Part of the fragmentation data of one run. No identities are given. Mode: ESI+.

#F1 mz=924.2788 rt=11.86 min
221.089	19
299.059	57
339.159	19
355.069	100
356.067	22
359.028	51
371.101	23
372.102	19
429.088	41
922.010	75

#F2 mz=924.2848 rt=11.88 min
285.007	27
299.062	48
341.018	23
355.070	100
356.066	50
359.019	21
360.028	44
371.095	36
429.090	64
922.006	72

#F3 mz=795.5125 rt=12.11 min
198.976	14
226.950	12
270.970	8
488.365	7
519.707	8
533.772	8
546.791	6
603.524	7
754.155	7
795.511	100

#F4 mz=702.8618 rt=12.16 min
226.951	100
280.896	23
298.867	20
308.887	22
417.943	16
547.750	16
605.554	15
659.303	15
699.889	16
699.965	20

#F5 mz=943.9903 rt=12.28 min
169.930	9
214.922	8
266.910	15
462.139	8
538.736	7
657.401	9
808.983	12
864.527	10
874.143	10
943.993	100

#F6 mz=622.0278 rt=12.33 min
354.894	10
435.379	10
451.197	15
470.228	12
470.845	10
480.675	9
524.683	9
532.051	9
540.014	32
622.026	100

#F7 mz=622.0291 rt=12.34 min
304.884	12
415.750	12
453.760	16
477.986	11
503.418	13
519.661	16
540.006	29
558.829	14
595.625	16
622.026	100

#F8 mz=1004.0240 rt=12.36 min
218.916	14
259.926	16
308.930	15
513.743	16
643.974	17
727.689	17
899.504	13
943.719	15
943.984	100
944.991	23

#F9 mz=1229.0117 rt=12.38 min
235.894	19
544.158	14
612.696	19
973.423	18
1009.117	16
1011.496	15
1020.755	17
1097.018	17
1122.383	16
1229.018	100

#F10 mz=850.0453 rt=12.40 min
174.979	13
248.898	12
402.065	14
410.860	14
595.622	12
596.615	14
632.822	13
667.630	17
808.003	100
809.009	16

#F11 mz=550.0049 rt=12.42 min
266.966	71
393.461	75
398.828	75
410.240	66
418.802	100
420.310	70
428.653	67
450.183	78
454.350	67
455.822	71

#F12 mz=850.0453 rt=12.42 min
230.898	16
266.910	15
487.104	19
565.569	16
602.756	18
622.674	15
690.071	31
807.995	100
811.042	20
828.155	21

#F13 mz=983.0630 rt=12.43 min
476.913	19
670.706	18
728.119	16
732.872	17
736.036	23
761.231	16
807.212	16
922.018	100
923.007	27
961.214	19

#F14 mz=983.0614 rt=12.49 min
561.714	12
712.386	10
753.790	11
783.384	10
788.047	12
797.807	13
884.680	10
922.005	100
922.997	19
980.588	13

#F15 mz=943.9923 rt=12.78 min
233.152	16
611.464	12
656.947	11
704.661	14
707.825	16
760.656	15
805.457	17
809.719	11
932.235	17
943.998	100

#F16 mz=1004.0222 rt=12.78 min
173.079	18
654.775	16
725.668	13
742.709	12
747.777	13
809.678	19
896.529	13
925.305	14
943.995	100
945.001	21

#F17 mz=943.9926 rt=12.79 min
196.105	19
418.322	13
577.873	14
580.864	12
656.790	13
664.898	11
672.287	14
678.164	12
922.315	13
943.995	100

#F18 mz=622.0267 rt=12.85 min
178.967	8
320.899	10
334.970	9
369.952	12
389.951	9
454.855	8
540.003	9
546.741	8
558.013	7
622.027	100

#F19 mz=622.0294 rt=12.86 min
318.180	11
375.878	9
402.809	9
413.975	17
415.961	9
420.902	13
488.790	9
540.006	33
541.006	9
622.029	100

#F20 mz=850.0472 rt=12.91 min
193.081	9
543.971	9
554.142	11
613.899	9
621.568	13
630.339	10
648.909	17
664.676	14
807.996	100
808.986	18

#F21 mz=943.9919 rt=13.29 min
443.980	11
551.878	10
603.285	12
703.739	10
756.011	10
783.659	10
789.745	13
811.774	10
850.926	10
943.988	100

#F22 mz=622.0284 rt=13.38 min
291.936	8
319.909	10
339.224	8
412.001	9
428.325	8
437.457	7
440.912	7
540.002	30
540.735	6
622.027	100

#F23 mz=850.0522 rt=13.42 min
450.659	10
526.574	10
551.918	11
566.865	12
621.387	11
647.639	13
670.755	12
789.983	15
808.001	100
809.015	15

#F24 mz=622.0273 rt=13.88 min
243.966	11
351.965	7
354.931	7
382.918	7
410.875	6
434.331	9
443.263	8
444.940	6
541.022	8
622.024	100

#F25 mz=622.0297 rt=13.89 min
175.039	10
259.891	12
343.037	8
382.812	7
396.816	7
473.915	7
478.013	8
541.010	9
558.003	8
622.031	100

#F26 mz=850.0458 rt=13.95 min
348.974	11
581.875	12
638.970	8
639.824	11
650.927	8
655.984	9
675.979	11
686.806	7
808.002	100
809.008	22

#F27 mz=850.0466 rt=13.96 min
277.036	12
301.937	14
327.952	18
414.873	13
524.963	12
548.796	11
657.624	12
682.536	14
807.995	100
808.982	28

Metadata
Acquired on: maXis
Run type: blank
Method: C18 reversed phase, ESI, maXis Q-TOF
Study: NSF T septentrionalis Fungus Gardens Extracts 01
